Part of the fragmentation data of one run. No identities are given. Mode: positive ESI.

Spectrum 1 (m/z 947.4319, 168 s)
177.9299 5
187.0682 5
217.1273 8
229.1562 5
244.1276 21
331.1621 7
358.1678 6
387.1856 5
392.2253 5
401.3488 5
402.2168 7
402.2305 6
423.1880 8
428.2562 8
442.2701 7
444.2444 6
494.2105 5
495.2159 6
517.2839 6
525.2524 6
527.2468 5
530.2913 5
544.2454 6
558.2880 9
603.2958 19
630.2734 9
669.2021 5
695.3027 7
713.3061 21
731.3222 36
732.3279 16
733.3171 8
911.4034 5
913.4024 5
929.4088 7
947.4296 100

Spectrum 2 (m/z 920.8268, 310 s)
115.9203 65
116.0702 53
124.0368 48
150.0488 42
173.0999 68
209.0585 51
245.1260 49
250.0903 82
326.1149 41
356.1984 50
357.0318 41
360.1979 100
365.1080 46
423.3680 63
442.0334 43
458.2202 41
534.0839 46
553.6943 50
560.9074 43
663.7569 51
690.2806 51
691.9791 50
714.8873 44
734.0803 41
734.9585 46
769.2760 53
789.7562 56
805.1717 42
823.6889 44
830.8590 50
836.0701 54
836.7601 44
843.7731 50
859.0447 47
889.5460 42
905.6266 43

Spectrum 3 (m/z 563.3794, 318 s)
86.0936 11
114.8804 15
129.0979 15
131.0022 13
149.8955 12
159.0262 17
186.9759 11
191.1746 11
221.0746 15
229.1574 14
231.1691 16
234.9993 17
251.1133 11
263.7271 12
264.9876 14
272.1155 12
274.9133 11
286.1470 14
289.1308 12
296.9406 15
307.0800 18
326.9522 14
343.9987 12
364.8196 15
377.1370 13
378.1144 11
380.0536 15
391.0179 11
436.8870 13
438.2593 11
471.1880 11
487.3467 14
517.1713 14
545.0375 13
550.3738 12
563.3792 100

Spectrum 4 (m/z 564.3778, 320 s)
101.0640 13
113.0721 12
116.0723 12
130.9997 15
149.0164 13
185.0940 14
185.1264 17
208.0823 17
210.0743 14
217.1352 22
237.0850 12
264.1369 13
278.9524 15
291.0876 12
304.9375 14
305.8999 20
341.1834 12
376.1759 12
383.1015 15
401.8506 17
415.2022 15
418.2337 14
432.9273 16
437.9426 16
445.2071 13
446.1724 14
455.0468 14
469.1797 13
470.1913 15
470.3292 12
473.9620 13
488.4747 15
497.7495 13
503.9022 12
532.6009 15
564.3818 100

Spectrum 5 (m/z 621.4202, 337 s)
120.0815 10
131.0006 10
151.0147 11
167.0261 8
191.1761 9
195.9871 11
215.0742 8
226.1190 8
233.0225 9
241.0936 8
245.1168 9
263.1301 10
270.9787 8
283.8481 8
291.2134 11
300.8931 8
323.1672 8
344.4080 10
356.2099 9
364.2009 9
403.1073 8
414.2634 8
433.0766 8
448.9190 8
459.1913 11
499.9788 9
502.9838 11
507.0715 10
513.1149 9
527.0554 9
531.0014 9
543.3261 12
604.0620 9
616.3731 9
619.3776 10
621.4196 100

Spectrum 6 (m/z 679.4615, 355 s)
99.9838 9
112.0072 12
131.0157 13
135.0031 11
149.0108 9
175.1302 9
177.0242 10
179.0268 8
208.9292 10
231.0934 9
239.8942 8
283.0447 9
312.9462 10
328.1897 8
340.0169 10
344.0022 10
392.0482 9
405.9540 10
406.9118 10
411.2140 8
411.9682 8
421.0153 9
421.1172 8
424.1906 10
437.1984 12
438.1758 12
471.1187 8
492.9825 10
500.9793 9
502.1279 8
507.5102 9
512.8445 11
530.1586 8
530.4700 10
624.0367 11
679.4598 100

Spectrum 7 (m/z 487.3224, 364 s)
99.0419 13
130.0483 15
141.0703 15
170.0586 13
192.9985 11
197.1187 19
200.9920 13
202.0955 12
208.1369 11
216.9061 13
228.1504 15
233.1895 12
239.1406 13
243.0236 17
267.1667 14
269.1329 12
274.8342 13
281.0550 14
285.9352 13
287.0455 21
298.1511 12
302.1497 19
306.2828 12
308.3389 14
319.0102 10
335.0367 12
337.1201 14
367.1890 11
386.9754 13
443.2257 11
445.2749 16
447.2989 12
463.1360 13
481.7455 11
485.2818 12
487.3206 100

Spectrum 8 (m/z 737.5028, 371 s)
72.0776 19
119.0836 31
164.9846 15
169.0140 12
182.0987 17
182.8855 16
186.9948 11
225.0648 11
234.1830 14
306.2776 15
323.1455 13
323.3052 59
324.3049 18
337.1124 14
373.1822 15
409.0157 12
410.0778 17
420.0856 12
428.1589 15
431.0927 13
437.1939 75
438.1938 17
447.1639 15
459.0205 11
514.1867 13
546.2489 15
571.2750 13
572.8631 12
575.9076 12
594.5472 12
610.7001 13
624.3691 13
637.1052 13
688.5109 16
697.0187 14
737.5032 100

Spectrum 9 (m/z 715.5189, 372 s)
115.0785 13
117.8762 8
135.0025 12
135.1158 11
171.1542 10
211.1417 11
230.8395 9
265.2495 11
282.2685 10
297.2902 12
298.2092 9
299.3036 100
299.3389 13
300.3031 9
301.3206 25
316.9609 12
320.1009 12
323.0205 9
339.2804 12
355.0999 14
378.6592 9
381.1895 8
389.0152 15
403.9975 11
434.8694 11
437.1937 25
438.1927 20
454.1949 9
500.9880 9
521.0342 14
554.2369 11
570.8712 10
575.4977 14
581.1960 10
705.1564 9
711.4099 9

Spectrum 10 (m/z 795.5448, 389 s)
115.0361 13
117.0921 13
132.9869 10
175.1278 11
198.9736 10
233.1775 12
251.1323 10
311.0889 12
339.0099 13
367.0864 9
374.8744 10
436.0773 10
438.6966 10
473.1018 14
540.2632 9
558.7773 12
562.0858 15
588.0320 9
594.9748 9
600.8712 9
613.0269 9
618.8487 9
619.0663 9
624.7427 15
641.8518 10
641.8921 11
658.1766 9
683.9813 10
715.0052 11
721.0513 9
724.9694 9
734.6900 12
743.7921 9
791.5980 10
792.6034 12
795.5451 100

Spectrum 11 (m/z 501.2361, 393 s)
83.9545 13
112.9918 13
120.0771 12
135.1227 9
162.9659 14
184.9237 9
213.0352 10
227.0405 14
228.0901 11
244.2024 11
261.0765 10
297.1048 18
317.1445 33
317.1875 11
323.1580 11
324.1577 9
327.1928 12
329.1519 11
331.1169 12
333.6793 11
335.1513 100
336.1518 54
353.1172 11
353.1646 53
354.1674 24
355.1753 10
357.1896 10
369.3136 11
408.2080 12
409.1916 65
410.1880 46
411.1845 11
412.1779 11
415.1983 11
444.1968 12
447.1808 11

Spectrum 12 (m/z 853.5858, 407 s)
84.0803 9
100.9483 8
107.9877 8
115.0979 10
167.0288 9
173.0060 11
174.8727 8
238.9963 8
240.1440 8
280.8919 8
282.0326 13
309.2649 10
351.0960 9
361.1952 10
364.4137 11
371.1617 11
454.2804 10
460.2658 8
465.1921 10
469.1753 8
532.1936 14
543.0209 10
554.2660 8
566.3168 10
594.7665 10
632.1534 9
647.1663 9
661.2456 9
708.4609 8
720.7846 10
731.9716 9
733.3760 8
761.0124 10
807.9818 9
811.0615 8
853.5863 100

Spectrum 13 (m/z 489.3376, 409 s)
84.0418 10
148.8966 5
176.0705 6
198.1384 8
202.1037 9
239.0480 8
245.1164 8
251.7938 6
254.2572 7
277.2051 11
283.0477 7
288.9073 9
289.2419 10
302.9272 6
302.9964 9
303.9384 5
329.1949 8
337.9778 11
338.9909 6
346.1548 7
356.9226 8
365.1418 5
371.1624 6
372.2187 7
374.1542 7
385.2326 5
393.2217 5
399.1094 7
415.2020 9
417.2542 5
431.2865 8
445.0223 8
445.3117 6
462.2159 6
487.3196 9
489.3398 100

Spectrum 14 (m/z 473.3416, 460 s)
137.0962 13
150.0827 14
151.0682 13
154.8890 7
164.9818 9
167.0720 11
167.1054 14
173.1336 10
177.0874 13
198.1075 9
210.1547 10
221.0948 11
227.0222 14
233.0827 6
244.0282 10
251.0369 11
255.9430 11
267.9660 12
270.1933 8
275.9553 8
302.1374 11
303.1624 9
306.8773 12
309.1905 11
362.1551 12
387.2484 9
389.3323 7
399.0178 8
402.2049 7
413.2758 9
430.2918 7
432.6580 8
435.1384 9
439.0619 8
468.2055 15
473.3425 100

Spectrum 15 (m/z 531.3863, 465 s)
110.0986 11
115.0359 13
121.0987 9
125.0974 11
162.0510 7
165.0867 12
171.7945 10
182.9715 11
190.0490 9
197.0041 10
215.0244 10
220.1383 11
236.0149 7
251.0437 9
278.1461 8
282.9174 9
286.9947 10
298.1623 10
305.7573 9
309.2083 10
311.1866 8
335.1333 7
335.1697 8
341.2238 9
344.9280 8
379.2126 9
384.2268 11
417.0067 12
427.0366 8
433.2872 13
439.9000 9
472.2496 9
474.2789 7
478.2388 10
495.2157 8
531.3865 100

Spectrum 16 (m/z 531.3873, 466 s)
77.0202 9
110.0715 13
135.0048 10
162.0510 9
164.9181 12
166.0945 8
192.0990 10
210.9770 10
229.1481 9
234.1494 8
238.2250 9
244.8707 10
253.1300 15
262.1375 7
263.0362 9
270.9652 7
275.1965 9
281.1315 9
304.0043 10
310.2334 8
320.6843 7
334.1949 10
341.0254 11
366.2025 9
379.0537 11
382.0476 12
383.2959 14
387.2761 9
412.2099 9
448.2405 7
474.2778 8
484.1170 9
487.0608 17
493.0237 9
495.1227 8
531.3858 100

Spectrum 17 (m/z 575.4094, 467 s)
136.0532 21
151.9958 11
154.0985 16
159.1187 14
219.2160 15
245.0885 15
249.2138 10
250.0807 11
256.8759 13
274.9821 16
281.1479 10
286.2239 14
293.9026 16
297.2405 15
305.2256 19
308.8763 14
322.1491 16
333.7408 11
338.9873 12
356.2057 15
357.2157 13
359.9713 13
364.6596 12
393.2020 11
404.1732 12
412.8519 13
458.2114 12
495.1713 11
514.2812 18
521.3744 12
533.2202 17
537.2030 15
563.9810 11
573.3459 13
573.4149 13
575.4142 100

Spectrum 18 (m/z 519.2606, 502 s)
99.0794 5
107.9690 5
120.0771 4
124.9352 6
140.0675 5
217.0465 4
237.1188 5
251.0911 4
255.0918 4
258.8266 4
266.0856 5
296.9644 4
299.1954 5
307.1042 6
331.8119 4
341.0882 4
350.1947 5
362.9839 4
363.1734 4
365.2828 4
382.3355 4
388.2277 4
391.2456 7
404.2015 5
407.1645 4
409.1928 5
410.1947 4
413.3412 4
430.1400 4
453.2127 5
502.8766 4
503.2199 4
516.0278 4
516.3173 4
517.3699 5
519.2599 100

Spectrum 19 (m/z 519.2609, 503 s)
139.1102 7
175.0345 6
184.8805 4
187.0520 5
200.8595 6
210.1205 5
242.0019 4
242.2865 4
243.1196 6
251.0454 4
253.1998 5
291.8379 4
307.1127 5
308.1083 5
318.2613 5
345.2126 4
363.1810 6
364.8536 4
365.1727 4
395.1759 4
401.0025 7
405.2054 8
407.2087 7
407.2969 4
417.2101 5
433.3330 5
433.7097 6
450.3184 4
463.2128 4
477.3154 4
483.3785 5
495.8135 5
502.6716 5
505.5997 6
517.4025 5
519.2617 100

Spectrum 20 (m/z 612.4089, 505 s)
99.0774 16
117.0984 18
123.9793 12
140.0675 13
153.1647 14
175.1281 12
184.8912 14
186.1232 12
205.0879 11
205.1363 12
215.1353 13
231.0299 12
244.8490 12
264.2791 12
264.8547 15
279.1483 14
283.1015 17
291.2132 14
301.8973 13
302.2082 11
316.0980 14
335.2135 16
347.6768 15
355.2760 13
387.2450 12
389.2437 14
439.4000 13
447.2901 18
477.1441 12
479.4266 12
489.2704 12
508.8365 14
527.0231 17
565.4363 16
609.4186 12
612.4056 100

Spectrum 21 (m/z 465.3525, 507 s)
74.0571 9
102.0916 13
128.1055 8
149.1318 9
186.9454 12
217.1045 11
230.1508 6
234.9467 8
242.9515 10
244.1242 11
296.9842 10
300.8612 13
311.2974 18
311.9193 10
328.3440 14
338.1235 5
353.2247 8
354.2305 8
355.0766 7
368.3496 9
371.2253 6
374.2728 10
382.0663 9
389.3084 6
409.2319 11
421.2711 11
424.0339 8
439.8532 10
457.3429 6
463.2756 8
463.3056 7
463.3783 9
465.3531 100

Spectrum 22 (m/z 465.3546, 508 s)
88.0765 6
95.0895 6
102.0917 5
110.1048 3
132.9866 5
176.0651 5
176.8706 6
183.9596 4
186.9429 4
186.9946 4
202.9693 6
218.9334 4
223.0649 3
246.1320 5
250.7758 7
262.1051 6
265.0421 4
267.1921 3
297.2210 3
311.2875 13
322.9594 4
328.3189 5
336.3423 4
347.2984 7
348.1214 5
353.2663 4
366.2251 4
368.3524 13
369.0152 5
371.1607 4
377.1594 4
379.9365 4
383.2217 5
393.3043 5
442.2878 3
465.3550 100

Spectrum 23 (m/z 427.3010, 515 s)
121.0987 11
173.0134 10
176.1391 8
177.0902 10
191.1715 9
205.0877 7
233.1588 13
239.1617 7
283.1715 5
285.0244 6
295.2025 7
301.1381 7
302.1372 6
311.3092 10
312.7103 9
315.6737 8
324.3314 13
325.2214 8
326.8366 5
347.2801 5
355.3170 7
366.2976 7
368.3512 7
371.2107 5
425.1321 7
425.1775 6
425.2855 100
427.2999 37

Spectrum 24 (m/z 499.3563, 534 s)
87.0443 15
101.0621 12
121.0682 11
124.9975 9
145.0242 11
149.0939 11
162.0132 9
170.1130 14
180.1084 11
184.0921 10
184.8887 10
191.1031 9
191.1223 10
192.0358 9
201.2316 10
203.0660 9
209.1190 13
213.1253 13
223.0861 12
225.1254 14
256.2633 10
272.0761 14
273.2677 11
283.2589 11
305.2712 11
335.2178 51
336.2193 10
346.9509 10
349.0834 11
357.1485 11
387.2323 9
432.2248 13
441.2140 15
442.2803 14
442.3221 12
499.3610 100

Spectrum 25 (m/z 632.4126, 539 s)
100.1090 6
111.1126 7
189.1184 6
216.1442 7
242.2788 7
251.0887 12
252.0874 7
290.1309 7
301.2122 7
311.0989 6
347.1321 7
348.1434 9
348.1885 7
365.1079 8
375.1010 8
408.1588 6
432.0880 6
439.2498 6
454.2287 6
460.2635 22
460.4783 7
461.2735 7
475.2873 7
517.2856 7
520.2870 20
541.4413 7
556.5981 8
572.3854 16
572.4778 7
573.3924 18
576.4101 7
592.9584 7
629.4037 7
629.4398 6
630.4036 11
632.4136 100

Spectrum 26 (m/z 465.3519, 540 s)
120.0815 17
125.0574 12
125.0952 8
155.0848 8
157.0642 13
166.0460 9
167.1031 10
176.0601 12
184.9913 9
201.0821 10
231.1115 9
232.1341 8
237.1078 11
242.9490 9
264.1725 10
264.8579 12
280.0326 8
284.8233 9
318.2648 11
327.7936 17
331.1385 11
331.2978 11
346.2734 13
349.1685 11
352.2175 9
353.2133 14
377.2178 11
399.7851 9
407.7985 12
421.1090 8
428.2331 11
433.3618 10
452.1129 8
460.1585 8
463.3087 16
465.3531 100

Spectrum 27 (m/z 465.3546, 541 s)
82.9467 9
99.0617 7
117.0662 6
136.0743 7
143.0868 6
148.0757 6
149.0910 10
157.0618 8
157.0929 8
166.0948 8
183.0794 6
184.8806 6
188.0703 9
190.1223 12
204.1370 7
250.1426 8
250.1786 7
251.1606 7
253.0703 7
255.0952 8
271.0966 9
271.1294 8
278.1356 7
293.1708 8
299.1440 6
307.9865 8
351.1866 13
353.0243 6
353.2284 19
354.2355 6
373.2095 6
382.4719 6
410.2433 6
448.3213 9
463.3050 9
465.3557 100

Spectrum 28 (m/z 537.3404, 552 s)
121.0811 10
129.0276 10
139.0716 12
149.0984 10
152.1036 13
161.0932 12
167.0669 11
171.0318 13
176.0625 10
190.1202 13
191.0698 11
193.0479 10
195.0627 13
196.0731 11
209.1128 12
214.0750 13
221.1156 19
236.1306 22
242.2861 12
254.1409 22
256.2612 12
279.1760 14
284.2798 12
296.1522 10
299.0575 12
316.1648 12
333.0909 11
363.1884 10
403.3222 10
405.2608 10
425.2169 12
427.2130 11
433.6553 12
486.1660 11
535.3264 24
537.3361 100

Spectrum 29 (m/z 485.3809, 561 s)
50.0215 7
123.0425 10
127.0912 14
136.1205 8
137.1382 13
148.0634 8
150.1242 9
154.1429 7
155.1020 13
184.8849 19
242.8505 10
255.1297 8
281.1379 9
293.2827 9
319.2513 10
328.7840 7
365.1154 7
373.1898 10
373.3434 11
375.2972 10
384.8622 8
389.9409 12
423.4250 5
445.2447 8
449.9088 6
467.4320 9
480.3104 7
483.7278 4
485.3802 100

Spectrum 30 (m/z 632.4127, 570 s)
87.0424 10
104.1285 10
105.0678 10
115.0806 11
166.0664 14
166.0869 12
167.1081 9
190.9050 11
193.0921 10
200.0909 10
211.0665 10
211.0935 10
215.1672 10
221.1157 10
223.1571 10
235.1354 10
244.1340 10
262.1436 16
279.1648 10
288.1798 12
293.1705 27
308.1467 13
312.1516 9
354.2237 9
357.1255 10
404.2211 9
460.2651 15
520.2830 21
529.5999 12
571.2558 13
572.3866 16
573.3927 9
629.4203 21
630.3921 15
630.4738 12
632.4130 100

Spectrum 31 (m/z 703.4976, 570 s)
94.9965 12
109.1017 12
117.0942 12
173.1521 12
181.1529 10
184.0742 17
184.8879 10
268.2722 11
282.2724 11
296.2897 10
315.3066 12
339.9983 15
350.8085 11
354.2087 11
363.1730 12
365.4003 13
402.0179 12
463.3065 13
467.1956 12
495.3527 15
511.2966 11
551.3314 21
560.4692 11
563.5051 18
563.5562 11
564.5061 26
565.4994 12
576.3368 10
607.3904 11
659.9156 11
663.4534 19
665.4118 11
699.9817 11
700.4781 15
701.4709 12
703.4971 100

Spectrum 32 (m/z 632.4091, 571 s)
135.0810 22
162.9150 24
179.0718 27
190.0489 25
203.0883 23
216.1382 32
233.1405 22
234.1432 35
263.1264 21
266.1375 22
266.9963 20
271.9051 21
280.1670 26
281.0545 22
286.9979 23
295.1751 22
300.0572 22
308.1476 32
319.1978 24
355.0666 35
356.0721 35
357.0701 46
361.0356 31
371.1608 30
373.0987 27
465.3216 24
477.3086 22
491.4093 20
518.2638 29
534.9474 23
571.5359 25
572.3942 39
573.3839 30
574.4168 22
630.4083 24
632.4103 100

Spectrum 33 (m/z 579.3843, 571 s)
109.1038 18
162.0484 13
184.8977 12
208.1251 18
234.9805 13
247.1655 13
267.0915 14
302.2286 13
302.9860 13
323.2346 16
324.7912 13
325.2535 17
330.2344 12
331.2178 14
345.1715 14
378.4075 14
387.2329 13
391.3710 11
394.9659 14
396.9161 14
410.2841 14
415.2829 13
446.7096 11
462.3226 11
467.2583 19
482.9627 13
492.1720 12
496.4061 12
514.0375 15
518.3826 14
543.2186 16
545.4681 16
576.3823 12
576.4232 14
577.3737 43
579.3831 100

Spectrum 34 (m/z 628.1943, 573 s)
87.0442 30
100.0732 32
139.8473 29
141.8740 31
145.0862 50
183.0657 29
186.1231 36
218.1489 30
223.0623 44
233.1680 40
248.1256 57
264.1595 37
266.1339 70
279.1980 29
292.1501 29
301.2101 30
308.9567 35
311.2041 31
311.2883 31
341.1907 46
355.0672 72
357.0638 29
359.0285 43
371.1000 100
429.0847 60
430.2799 30
445.1189 45
463.3029 62
477.3120 34
491.3391 29
543.7334 36
568.4248 39
569.4174 31
572.3860 29
625.3380 31
626.3724 32

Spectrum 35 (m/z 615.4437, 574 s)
80.9474 5
127.0371 7
144.0633 6
177.1142 5
188.9163 5
200.1248 7
228.0843 6
228.2014 6
252.1318 7
259.0793 6
261.1730 5
277.1228 5
281.1216 5
282.0490 6
284.1428 6
284.1864 5
289.1476 5
294.2064 6
340.8827 5
346.8620 6
373.1210 5
388.2904 8
396.2793 6
438.2827 5
450.9599 7
458.3141 6
459.2764 5
479.3180 6
489.3498 5
494.3671 6
497.2754 5
535.9418 5
562.5425 5
580.3820 5
613.3907 7
615.4431 100

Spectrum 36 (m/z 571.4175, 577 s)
85.1005 8
89.0581 10
99.1131 8
109.0313 9
117.0103 8
122.0326 8
122.0633 9
123.1154 9
129.0595 7
194.0549 9
205.1194 9
207.1315 11
209.0759 11
219.0869 9
249.0667 7
252.1255 9
255.1586 7
277.2122 8
284.1463 8
284.2904 7
286.8132 9
287.1471 8
288.1716 9
309.1877 8
322.3994 10
326.1619 7
371.1653 8
430.2516 7
464.0648 7
526.6403 7
527.2107 10
529.3353 7
545.7617 8
568.3737 9
569.3470 7
571.4165 100

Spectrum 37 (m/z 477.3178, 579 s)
94.0590 7
109.1099 13
125.0593 8
130.0161 10
153.0532 15
154.0514 7
157.0289 7
171.0623 15
178.9014 7
197.1209 8
207.1709 13
213.1794 8
223.0855 8
225.1956 7
235.0473 7
251.0493 8
254.2441 7
276.1070 7
283.1845 7
311.2932 25
311.3369 8
312.2967 10
313.2977 7
323.1771 7
339.1442 8
355.3382 7
365.1927 53
366.1995 9
367.1897 7
376.2523 8
418.3030 8
438.2788 8
456.3020 8
474.7448 9
475.3435 8
477.3166 100

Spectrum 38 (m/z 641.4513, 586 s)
98.0649 5
119.0814 6
177.0902 6
206.1739 6
234.1498 6
244.8148 5
260.1267 6
262.1405 7
280.1552 10
289.1812 6
293.1727 10
296.1427 7
298.1631 7
311.1515 6
317.1869 16
318.1881 6
335.1978 20
363.2656 7
364.2646 11
364.3333 6
391.2791 7
413.2694 5
417.2977 7
424.2887 6
472.2593 6
474.3630 12
475.3621 6
477.3173 100
478.3205 36
479.3153 10
529.3195 7
560.3916 5
565.3794 6
584.3954 9
639.4039 6
641.4489 46

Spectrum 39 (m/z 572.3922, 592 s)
89.0588 11
119.0445 9
147.1263 9
168.9790 11
175.0827 9
176.0943 9
177.0859 15
193.1170 11
200.1302 10
202.1179 17
215.1322 11
220.1277 8
221.1186 9
232.1067 10
235.2367 11
247.1969 8
247.7316 11
248.1234 20
249.1274 11
266.1350 15
268.1485 10
286.1533 8
286.1836 9
288.1136 10
293.1737 8
400.2434 28
413.2594 13
457.3084 9
458.3178 9
460.2623 15
461.5196 8
510.8382 8
512.3748 24
513.3768 13
569.4754 8
572.3898 100

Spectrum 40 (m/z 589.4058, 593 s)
121.0681 10
150.0950 7
173.1154 19
176.1312 8
185.0993 8
190.1201 16
198.1577 8
199.1287 100
200.1297 8
213.1018 8
217.1283 9
242.0851 9
276.1636 11
286.1402 21
301.1389 7
303.2249 9
308.1392 8
310.3034 9
322.2383 9
332.2285 8
333.1854 8
360.2072 12
373.3126 9
378.2248 18
393.2612 8
413.2660 18
414.2548 8
416.2722 8
427.2789 7
459.2248 9
460.3416 10
475.2957 7
553.3337 9
565.3934 12
587.5079 13
587.5393 7

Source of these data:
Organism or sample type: Pseudomonas aeruginosa
Instrument: maXis
Preparation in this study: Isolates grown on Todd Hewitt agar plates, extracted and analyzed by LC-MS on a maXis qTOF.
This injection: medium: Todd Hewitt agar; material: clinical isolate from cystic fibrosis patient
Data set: CF Strains Todd Hewitt Agar
Keywords: Cystic fibrosis, bacterial isolates
